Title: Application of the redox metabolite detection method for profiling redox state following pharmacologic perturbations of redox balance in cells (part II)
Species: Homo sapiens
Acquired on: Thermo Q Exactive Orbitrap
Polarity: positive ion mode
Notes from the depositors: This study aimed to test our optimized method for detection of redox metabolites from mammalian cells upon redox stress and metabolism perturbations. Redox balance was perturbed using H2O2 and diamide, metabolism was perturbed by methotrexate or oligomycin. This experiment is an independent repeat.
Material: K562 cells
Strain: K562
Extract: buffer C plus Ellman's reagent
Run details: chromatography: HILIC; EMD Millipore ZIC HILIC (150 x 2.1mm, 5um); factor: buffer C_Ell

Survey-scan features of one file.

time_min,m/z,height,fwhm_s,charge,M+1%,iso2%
0.27,113.107,1.2e6,12,-,-,-
0.39,74.096,7.9e7,21,-,-,-
0.67,130.159,5.2e6,8,-,-,-
0.87,74.096,5.7e7,8,-,-,-
1.02,74.096,5.2e7,18,-,-,-
1.23,74.096,5.1e7,13,-,-,-
1.38,146.165,1.2e6,72,-,-,-
1.42,74.096,5.0e7,11,1,0,-
1.60,74.096,4.3e7,21,-,-,-
1.60,930.423,4.4e6,6,-,-,-
1.60,885.365,3.3e6,9,-,-,-
1.60,339.288,2.5e6,9,-,-,-
1.60,577.517,2.4e6,9,-,-,-
1.60,838.556,2.0e6,6,-,-,-
1.60,836.542,1.6e6,6,-,-,-
1.60,603.533,1.5e6,6,-,-,-
1.60,627.532,1.2e6,6,-,-,-
1.63,464.372,6.0e6,11,1,28,-
1.63,724.525,3.9e6,19,1,39,-
1.63,610.182,3.8e6,11,1,63,41
1.63,750.537,3.8e6,17,1,50,-
1.63,84.619,3.7e6,9,-,-,-
1.63,766.534,3.1e6,19,1,49,-
1.63,748.522,3.1e6,11,1,61,-
1.63,792.550,2.8e6,17,1,53,-
1.63,536.164,2.8e6,11,1,51,34
1.63,684.201,2.4e6,11,1,71,40
1.63,856.581,2.1e6,13,1,47,-
1.63,854.566,2.0e6,13,1,49,-
1.63,764.520,1.9e6,13,1,47,-
1.63,716.520,1.9e6,23,-,-,-
1.63,860.613,1.8e6,9,1,48,-
1.63,722.508,1.6e6,11,1,41,-
1.63,880.584,1.5e6,11,1,61,-
1.63,790.535,1.4e6,13,1,54,-
1.63,740.520,1.3e6,19,-,-,-
1.63,279.158,1.2e6,15,-,-,-
1.63,858.595,1.1e6,11,-,-,-
1.63,774.537,1.1e6,13,1,74,-
1.67,808.582,3.2e7,17,1,49,-
1.67,784.582,2.4e7,17,1,43,-
1.67,782.566,2.4e7,17,1,47,-
1.67,391.283,2.2e7,11,1,26,-
1.67,806.566,2.2e7,15,1,54,-
1.67,436.341,2.0e7,9,1,30,4
1.67,834.598,1.9e7,15,1,54,-
1.67,832.583,1.7e7,15,1,49,-
1.67,810.597,1.5e7,19,1,43,-
1.67,780.551,8.5e6,17,1,51,-
1.67,792.587,7.5e6,17,1,56,-
1.67,812.612,7.3e6,21,-,-,-
1.67,794.601,6.5e6,17,1,51,-
1.67,768.586,6.2e6,17,1,42,-
1.67,149.023,5.3e6,11,-,-,-
1.67,756.551,5.2e6,17,1,58,-
1.67,766.571,4.7e6,17,1,53,-
1.67,820.618,2.7e6,15,1,43,-
1.67,818.603,2.6e6,11,1,51,-
1.67,790.570,2.3e6,15,1,51,-
1.67,742.572,2.3e6,19,-,-,-
1.67,719.539,2.0e6,28,-,-,-
1.67,804.551,2.0e6,11,1,78,-
1.67,800.613,1.9e6,21,1,54,-
1.67,754.534,1.7e6,17,1,44,-
1.67,778.535,1.6e6,13,1,55,-
1.67,830.565,1.5e6,15,1,62,-
1.67,840.643,1.5e6,26,-,-,-
1.67,764.556,1.3e6,11,1,60,-
1.67,862.629,1.3e6,19,1,86,-
1.70,786.598,1.5e8,19,1,46,30
1.70,732.551,1.3e8,17,1,42,18
1.70,758.566,7.5e7,17,1,49,-
1.70,706.536,3.1e7,19,1,40,11
1.70,744.588,1.5e7,23,1,41,-
1.70,718.572,1.4e7,21,1,46,-
1.70,704.521,1.2e7,15,1,38,-
1.70,746.567,1.1e7,19,1,39,12
1.70,730.536,9.7e6,15,1,45,-
1.70,678.504,7.2e6,17,1,33,-
1.70,772.618,6.7e6,21,-,-,-
1.70,772.581,5.6e6,17,1,55,-
1.70,716.556,4.9e6,21,1,42,-
1.70,87.399,4.9e6,15,-,-,-
1.70,84.620,4.7e6,9,-,-,-
1.70,770.602,4.4e6,19,1,48,-
1.70,81.394,4.0e6,13,-,-,-
1.70,87.398,3.9e6,13,-,-,-
1.70,81.393,3.4e6,11,-,-,-
1.70,776.579,3.0e6,15,1,48,-
1.70,184.073,2.6e6,21,-,-,-
1.70,775.600,2.5e6,21,-,-,-
1.70,84.285,2.3e6,17,-,-,-
1.70,87.511,2.1e6,21,-,-,-
1.70,84.283,1.9e6,17,-,-,-
1.70,87.509,1.8e6,19,-,-,-
1.70,338.340,1.7e6,15,1,24,-
1.70,81.506,1.6e6,19,-,-,-
1.70,794.564,1.4e6,19,-,-,-
1.70,752.554,1.3e6,21,1,34,-
1.70,798.597,1.3e6,17,1,53,-
1.70,81.504,1.3e6,17,-,-,-
1.70,489.356,1.2e6,13,-,-,-
1.70,822.632,1.2e6,15,-,-,-
1.70,761.657,1.2e6,23,-,-,-
1.70,717.523,1.1e6,23,-,-,-
1.74,760.582,3.5e8,21,1,45,12
1.74,393.285,1.6e7,13,1,22,3
1.74,84.508,1.2e7,17,-,-,-
1.74,814.629,1.0e7,28,1,52,-
1.74,84.507,1.0e7,17,-,-,-
1.74,744.551,5.8e6,28,1,49,-
1.74,376.258,5.1e6,13,1,22,-
1.74,84.620,5.0e6,11,-,-,-
1.74,692.556,4.3e6,19,1,48,-
1.74,813.617,3.6e6,21,-,-,-
1.74,690.541,3.2e6,19,1,45,-
1.74,768.549,2.1e6,28,-,-,-
1.74,720.550,1.8e6,26,1,49,-
1.74,842.659,1.4e6,41,1,66,-
1.74,743.575,1.3e6,17,-,-,-
1.74,664.525,1.3e6,15,-,-,-
1.77,703.572,2.7e7,28,1,39,11
1.77,746.603,2.5e7,28,1,46,13
1.77,701.556,6.3e6,19,1,33,-
1.77,720.586,5.2e6,34,1,43,11
1.77,774.596,5.0e6,23,-,-,-
1.77,421.316,4.4e6,13,1,30,-
1.77,718.536,4.0e6,32,-,-,-
1.77,773.622,3.1e6,28,1,77,-
1.77,304.174,2.5e6,13,-,-,-
1.77,736.575,2.2e6,28,-,-,-
1.77,675.541,2.1e6,15,1,41,-
1.77,811.664,1.9e6,43,-,-,-
1.77,332.205,1.4e6,11,-,-,-
1.81,442.036,1.4e7,11,1,19,6
1.81,449.347,1.2e7,15,1,27,4
1.81,428.020,4.0e6,11,1,20,-
1.81,470.067,3.0e6,11,1,21,-
1.81,816.640,2.2e6,28,1,36,-
1.81,731.604,1.4e6,43,-,-,-
1.81,729.589,1.2e6,17,-,-,-
1.81,474.008,1.2e6,11,-,-,-
1.81,775.636,1.1e6,32,-,-,-
1.81,702.537,1.1e6,71,-,-,-
1.85,522.354,6.6e6,17,-,-,-
1.85,84.620,4.4e6,17,-,-,-
1.85,482.323,1.4e6,19,-,-,-
1.85,345.273,1.2e6,11,-,-,-
1.88,84.508,1.0e7,19,-,-,-
1.88,524.370,7.5e6,19,1,28,-
1.88,785.649,1.3e6,41,-,-,-
1.92,496.339,1.2e7,19,1,30,5
1.92,228.195,3.3e6,21,1,17,-
1.92,523.358,2.1e6,17,-,-,-
1.92,494.323,1.4e6,19,-,-,-
1.95,113.059,3.8e6,9,-,-,-
1.95,288.289,2.0e6,21,1,21,-
1.95,219.122,1.8e6,9,-,-,-
1.95,217.106,1.3e6,9,-,-,-
1.95,149.059,1.2e6,11,-,-,-
1.95,236.149,1.1e6,9,-,-,-
1.99,335.105,3.1e8,11,1,17,4
1.99,160.042,1.9e8,11,1,7,5
1.99,176.070,7.6e7,6,1,11,-
1.99,114.037,1.1e7,6,1,6,5
1.99,352.131,8.9e6,11,1,20,-
1.99,84.509,5.5e6,21,-,-,-
1.99,691.184,4.8e6,9,1,34,-
1.99,307.110,3.9e6,11,1,12,-
1.99,373.060,2.8e6,9,-,-,-
1.99,380.137,2.6e6,11,-,-,-
1.99,813.681,2.5e6,64,-,-,-
1.99,91.054,2.1e6,9,-,-,-
1.99,189.069,1.6e6,11,-,-,-
1.99,161.042,1.5e6,11,-,-,-
1.99,142.032,1.1e6,9,-,-,-
2.02,380.163,3.5e8,11,1,20,4
2.02,408.194,2.1e7,13,1,23,5
2.02,357.087,7.3e6,11,1,16,-
2.02,335.088,1.8e6,9,-,-,-
2.02,371.326,1.4e6,17,1,36,-
2.06,432.279,1.4e6,9,-,-,-
2.06,244.190,1.2e6,11,-,-,-
2.09,74.096,3.4e7,26,-,-,-
2.09,309.126,1.8e7,11,1,14,4
2.09,343.294,4.7e6,15,1,22,-
2.09,388.253,2.2e6,9,-,-,-
2.09,226.180,1.8e6,11,-,-,-
2.13,344.227,2.5e6,11,-,-,-
2.16,135.101,1.6e6,9,-,-,-
2.20,300.201,2.2e6,9,-,-,-
2.20,283.174,1.5e6,9,-,-,-
2.20,814.684,1.3e6,60,-,-,-
2.24,573.236,8.4e6,6,1,28,-
2.24,528.179,7.4e6,9,1,28,-
2.24,239.148,6.6e6,9,-,-,-
2.24,192.159,5.5e6,9,1,7,-
2.24,352.131,2.8e6,9,-,-,-
2.24,353.115,2.2e6,6,-,-,-
2.24,284.206,1.8e6,6,-,-,-
2.24,256.175,1.4e6,6,-,-,-
2.24,284.196,1.2e6,34,-,-,-
2.24,180.102,1.2e6,9,-,-,-
2.34,195.122,1.4e7,15,1,8,1
2.34,240.180,2.2e6,13,1,10,-
2.38,139.123,1.4e6,17,-,-,-
2.42,84.508,2.1e6,19,-,-,-
2.45,160.075,1.5e6,13,-,-,-
2.49,74.096,2.8e7,9,-,-,-
2.52,84.509,2.0e6,19,-,-,-
2.60,175.118,1.2e7,9,-,-,-
2.60,189.098,1.5e6,11,-,-,-
2.60,239.138,1.4e6,17,1,14,-
2.63,194.081,2.8e6,15,1,11,-
2.63,72.044,1.1e6,9,-,-,-
2.67,151.096,1.3e7,11,1,7,-
2.67,168.123,3.0e6,11,-,-,-
2.67,196.154,1.6e6,9,-,-,-
2.67,355.063,1.3e6,15,1,18,-
2.74,74.096,3.2e7,30,-,-,-
2.74,298.096,2.1e7,17,1,11,5
2.74,131.058,1.9e6,9,-,-,-
2.74,472.208,1.4e6,13,-,-,-
2.78,248.207,2.2e7,17,1,10,-
2.78,175.111,7.9e6,17,-,-,-
2.78,220.176,2.1e6,19,-,-,-
2.78,175.056,2.0e6,9,-,-,-
2.78,175.106,1.4e6,13,-,-,-
2.78,332.330,1.2e6,56,1,26,-
2.81,175.119,1.2e9,15,1,7,-
2.81,130.061,2.3e8,15,1,4,-
2.81,197.101,2.5e7,13,1,5,-
2.81,349.230,2.4e7,13,1,11,-
2.81,72.044,2.1e7,11,1,4,-
2.81,371.212,2.0e7,13,1,11,-
2.81,176.116,1.8e7,15,1,5,-
2.81,213.075,1.5e6,13,-,-,-
2.85,175.131,2.1e6,13,-,-,-
2.85,175.058,1.7e6,11,-,-,-
2.85,175.145,1.3e6,13,-,-,-
2.88,130.065,2.4e6,15,-,-,-
2.92,175.128,4.8e6,15,-,-,-
2.92,124.087,4.2e6,19,-,-,-
2.95,79.021,2.4e6,9,-,-,-
2.99,74.096,2.6e7,9,-,-,-
3.03,123.055,5.1e7,11,1,7,-
3.03,380.163,1.2e6,41,1,20,-
3.03,146.165,1.2e6,11,-,-,-
3.06,74.096,2.4e7,9,-,-,-
3.06,246.169,1.7e7,15,1,12,1
3.06,167.092,3.2e6,13,1,7,-
3.13,124.087,3.9e6,15,-,-,-
3.13,144.982,1.6e6,19,-,-,-
3.17,74.096,2.1e7,6,-,-,-
3.17,97.076,5.2e6,11,1,6,-
3.21,355.063,2.2e7,15,1,21,4
3.28,477.949,5.5e6,34,1,17,18
3.28,118.086,1.3e6,100,1,7,-
3.31,74.096,2.1e7,15,-,-,-
3.31,505.981,1.1e6,32,1,23,-
3.46,124.087,4.0e6,26,-,-,-
3.46,185.092,2.4e6,19,1,10,-
3.49,74.096,1.7e7,11,-,-,-
3.49,152.070,2.2e6,6,-,-,-
3.56,353.116,1.4e7,30,-,-,-
3.56,127.086,1.7e6,15,1,6,-
3.60,170.081,7.4e7,13,1,9,1
3.60,74.096,1.8e7,11,-,-,-
3.60,232.154,1.0e7,17,1,11,-
3.60,152.070,8.0e6,11,1,7,-
3.60,377.145,1.3e6,19,-,-,-
3.63,474.008,5.3e7,26,1,19,12
3.63,354.119,2.4e6,30,1,12,-
3.63,309.126,1.4e6,28,-,-,-
3.67,878.875,5.4e6,21,-,-,-
3.74,873.920,3.0e6,21,1,37,29
3.74,879.878,2.1e6,21,1,85,28
3.78,445.977,2.0e8,30,1,18,12
3.78,466.906,3.4e6,26,1,17,19
3.78,168.065,3.4e6,13,1,9,-
3.78,410.939,2.0e6,28,1,17,-
3.78,150.055,1.3e6,13,-,-,-
3.78,449.968,1.1e6,26,-,-,-
3.81,450.932,1.7e7,23,1,17,13
3.81,74.096,1.3e7,53,-,-,-
3.81,445.952,1.2e6,28,-,-,-
3.85,846.903,2.3e6,13,1,37,28
3.92,335.105,5.7e7,36,1,17,4
3.99,124.087,3.9e6,11,-,-,-
4.17,136.062,1.9e6,6,-,-,-
4.27,442.036,1.0e7,45,1,19,8
4.31,413.982,3.0e6,21,-,-,-
4.34,290.123,1.1e6,23,1,13,-
4.41,114.066,4.0e6,6,-,-,-
4.45,218.138,4.4e6,17,1,10,-
4.52,117.085,7.2e6,8,1,4,-
4.52,414.050,1.6e6,21,-,-,-
4.52,396.979,1.1e6,30,-,-,-
4.55,114.066,3.1e7,8,1,4,-
4.55,378.968,7.5e6,36,1,15,-
4.55,811.974,3.9e6,32,-,-,-
4.55,166.086,2.5e6,6,-,-,-
4.55,413.968,2.2e6,30,-,-,-
4.55,418.008,1.6e6,28,-,-,-
4.59,120.081,3.4e6,6,-,-,-
4.59,414.042,1.8e6,30,-,-,-
4.62,414.005,8.4e8,36,1,17,8
4.62,809.976,1.5e7,36,1,38,-
4.62,812.976,1.3e6,25,-,-,-
4.62,417.996,1.2e6,36,-,-,-
4.66,74.096,6.4e6,8,-,-,-
4.66,220.108,1.7e6,8,-,-,-
4.66,511.138,1.5e6,25,-,-,-
4.66,220.106,1.5e6,19,-,-,-
4.69,220.117,2.4e8,25,1,9,1
4.69,202.107,5.0e6,25,1,9,-
4.69,121.084,2.8e6,6,-,-,-
4.69,184.097,1.8e6,28,-,-,-
4.73,198.087,1.9e7,11,1,8,-
4.73,245.095,5.5e6,13,1,12,-
4.73,158.117,1.2e6,17,-,-,-
4.77,353.116,1.5e8,15,1,18,4
4.77,309.126,1.7e7,11,1,15,3
4.77,562.057,5.4e6,13,1,22,9
4.77,687.213,4.2e6,15,1,36,12
4.77,103.054,3.8e6,8,1,12,-
4.77,160.042,3.1e6,11,-,-,-
4.77,398.976,2.1e6,13,-,-,-
4.77,166.079,1.6e6,15,-,-,-
4.80,166.086,2.4e8,13,1,10,-
4.80,120.081,1.6e8,13,1,0,-
4.80,121.084,1.4e7,11,1,4,-
4.80,176.113,1.3e7,13,-,-,-
4.80,129.104,6.1e6,11,-,-,-
4.80,172.106,4.5e6,13,-,-,-
4.80,149.059,3.1e6,13,1,11,-
4.80,126.101,2.5e6,13,-,-,-
4.80,131.049,1.9e6,13,-,-,-
4.80,175.110,1.1e6,13,-,-,-
4.84,171.076,2.6e6,13,1,9,-
4.87,146.081,1.2e6,13,-,-,-
4.91,786.599,1.4e6,73,-,-,-
4.94,816.930,2.1e6,36,1,29,11
4.94,294.154,2.0e6,21,1,13,-
4.94,337.030,1.1e6,38,1,18,-
4.98,74.096,8.9e6,21,-,-,-
5.01,418.960,2.2e7,38,1,15,8
5.01,814.932,8.6e6,36,1,36,-
5.01,239.138,1.3e6,144,1,13,-
5.05,434.934,2.6e6,43,1,17,-
5.16,112.050,1.6e6,17,1,5,-
5.19,86.096,4.8e6,6,-,-,-
5.19,141.066,1.8e6,23,1,6,-
5.19,142.062,1.5e6,11,-,-,-
5.23,74.096,8.5e6,26,-,-,-
5.23,124.087,4.1e6,34,1,8,-
5.26,132.102,7.9e7,6,-,-,-
5.30,87.100,2.0e6,9,-,-,-
5.30,836.913,1.8e6,28,1,35,23
5.33,86.096,5.2e7,13,1,0,-
5.33,209.092,5.1e6,15,1,13,-
5.33,171.113,3.6e6,170,1,13,-
5.33,528.074,2.4e6,13,1,24,6
5.33,761.586,2.1e6,75,1,35,8
5.33,192.065,1.6e6,17,1,10,-
5.33,132.097,1.4e6,13,-,-,-
5.33,132.097,1.4e6,9,-,-,-
5.33,144.102,1.2e6,15,-,-,-
5.37,132.102,1.8e8,13,1,7,-
5.37,139.119,4.0e6,15,-,-,-
5.37,87.100,2.9e6,13,-,-,-
5.40,132.107,1.2e6,9,-,-,-
5.51,259.103,1.1e6,17,1,11,-
5.55,173.092,1.1e6,17,-,-,-
5.62,204.123,1.5e8,17,1,10,1
5.65,204.119,2.1e6,15,-,-,-
5.65,146.165,1.4e6,26,-,-,-
5.69,162.076,3.1e6,17,1,7,-
5.69,300.120,1.3e6,19,1,10,-
5.73,87.100,3.0e6,19,-,-,-
5.76,112.050,2.1e6,13,-,-,-
5.80,127.061,7.3e6,11,1,3,-
5.80,146.165,2.1e6,9,-,-,-
5.83,132.102,1.5e8,15,1,7,-
5.83,86.096,5.4e7,15,-,-,-
5.83,139.119,3.2e6,17,-,-,-
5.87,235.165,2.6e6,11,1,10,-
5.87,118.082,1.2e6,13,-,-,-
5.90,118.086,2.0e8,13,1,5,-
5.94,150.058,1.2e7,6,-,-,-
5.94,119.089,1.1e7,17,1,2,-
5.94,74.096,7.3e6,39,-,-,-
5.94,133.032,2.5e6,6,-,-,-
5.94,118.091,1.5e6,11,-,-,-
5.98,248.149,1.2e6,17,1,14,-
6.09,155.054,1.2e7,15,1,3,-
6.09,133.072,3.4e6,13,1,4,-
6.12,150.058,5.6e7,17,1,5,5
6.12,205.097,3.0e7,20,1,12,1
6.12,133.032,1.0e7,20,1,5,5
